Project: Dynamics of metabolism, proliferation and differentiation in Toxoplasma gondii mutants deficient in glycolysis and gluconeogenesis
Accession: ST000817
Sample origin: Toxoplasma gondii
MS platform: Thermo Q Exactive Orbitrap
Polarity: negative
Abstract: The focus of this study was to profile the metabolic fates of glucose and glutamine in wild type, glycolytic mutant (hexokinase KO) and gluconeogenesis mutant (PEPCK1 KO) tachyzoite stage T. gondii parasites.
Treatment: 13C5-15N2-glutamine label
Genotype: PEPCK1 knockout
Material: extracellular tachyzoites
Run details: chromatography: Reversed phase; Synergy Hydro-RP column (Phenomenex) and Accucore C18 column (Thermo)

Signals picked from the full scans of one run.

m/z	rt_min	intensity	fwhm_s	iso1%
112.998	10.93	8.8e4	7	-
333.192	10.94	1.5e5	5	-
447.187	10.95	1.7e5	5	-
215.075	10.95	8.4e4	8	-
300.134	10.95	8.2e4	5	-
144.065	10.95	8.1e4	9	-
216.087	10.96	6.3e4	4	-
278.153	10.97	1.4e5	4	-
310.163	10.97	1.9e5	4	-
514.893	10.97	6.4e4	9	-
304.221	10.97	1.1e5	4	-
372.134	10.97	7.0e4	5	-
371.205	10.98	7.8e4	6	-
289.129	10.99	7.8e4	7	-
365.210	10.99	6.5e4	3	-
223.097	11.00	1.1e5	9	-
401.087	11.00	9.4e4	5	-
528.275	11.00	8.1e4	4	-
397.221	11.00	7.2e4	6	-
339.194	11.00	6.6e4	4	-
161.034	11.01	7.0e4	8	-
459.067	11.01	7.1e4	4	-
275.113	11.01	6.9e4	8	-
189.076	11.01	6.7e4	31	-
513.101	11.01	1.7e5	5	-
213.015	11.01	1.1e5	31	-
138.870	11.01	6.6e4	7	-
537.083	11.02	8.6e4	4	-
503.073	11.02	6.2e4	5	-
469.095	11.03	1.6e5	4	31
244.985	11.03	9.7e4	8	-
152.034	11.05	1.5e5	14	-
430.860	11.05	6.0e4	10	-
227.071	11.08	7.7e4	8	-
183.847	11.08	2.0e5	37	-
112.998	11.08	9.8e4	14	-
147.065	11.10	3.0e5	281	-
380.843	11.12	6.0e4	2	-
386.859	11.14	6.3e4	14	-
627.405	11.16	6.2e4	3	-
508.876	11.16	6.0e4	11	-
154.897	11.18	1.4e5	253	-
401.088	11.19	1.5e5	5	22
227.092	11.24	7.7e4	21	-
429.163	11.26	6.7e4	4	-
439.193	11.26	1.2e5	4	-
433.175	11.26	8.9e4	4	-
403.142	11.26	8.2e4	3	-
361.176	11.27	2.0e5	4	17
431.228	11.29	1.3e5	4	-
176.951	11.29	6.0e4	14	-
112.998	11.30	9.6e4	5	-
193.034	11.30	6.0e4	7	-
195.065	11.31	1.2e5	46	-
215.032	11.32	6.7e4	25	-
112.998	11.33	7.6e4	3	-
353.233	11.34	9.4e4	4	-
179.070	11.36	1.3e5	46	-
332.093	11.37	9.6e4	6	-
172.940	11.37	7.0e4	3	-
112.998	11.41	7.8e4	3	-
665.214	11.42	9.5e4	21	-
251.126	11.48	7.7e4	5	-
269.139	11.49	7.2e4	17	-
170.943	11.53	2.0e5	252	-
198.922	11.53	8.8e4	30	-
112.998	11.53	8.7e4	6	-
256.955	11.55	6.0e4	25	-
215.075	11.56	1.1e5	9	-
289.129	11.56	7.8e4	5	-
219.042	11.57	1.8e5	6	-
111.007	11.57	6.5e4	8	-
333.113	11.58	7.1e4	3	-
329.233	11.59	1.7e5	9	23
256.191	11.59	6.0e4	2	-
165.018	11.60	2.5e5	2	-
327.163	11.60	9.2e4	18	-
341.197	11.60	6.5e4	2	-
148.948	11.61	2.1e5	366	-
161.044	11.61	1.6e5	129	-
112.998	11.61	1.0e5	11	-
113.988	11.62	1.8e5	102	-
128.958	11.62	1.1e5	114	-
370.886	11.62	6.1e4	7	-
463.161	11.64	1.5e5	4	26
453.132	11.65	6.1e4	3	-
327.217	11.66	1.3e5	11	23
533.224	11.67	1.8e5	4	24
130.050	11.67	6.1e4	16	-
229.071	11.67	1.2e5	4	-
253.144	11.69	7.5e4	7	-
189.076	11.69	6.4e4	10	-
257.919	11.69	6.1e4	13	-
221.081	11.71	3.1e5	5	-
394.976	11.72	2.8e5	9	-
124.893	11.72	6.2e4	46	-
449.150	11.72	6.4e4	4	-
289.069	11.73	7.0e4	5	-
330.980	11.73	7.8e4	6	-
351.124	11.76	1.8e5	5	-
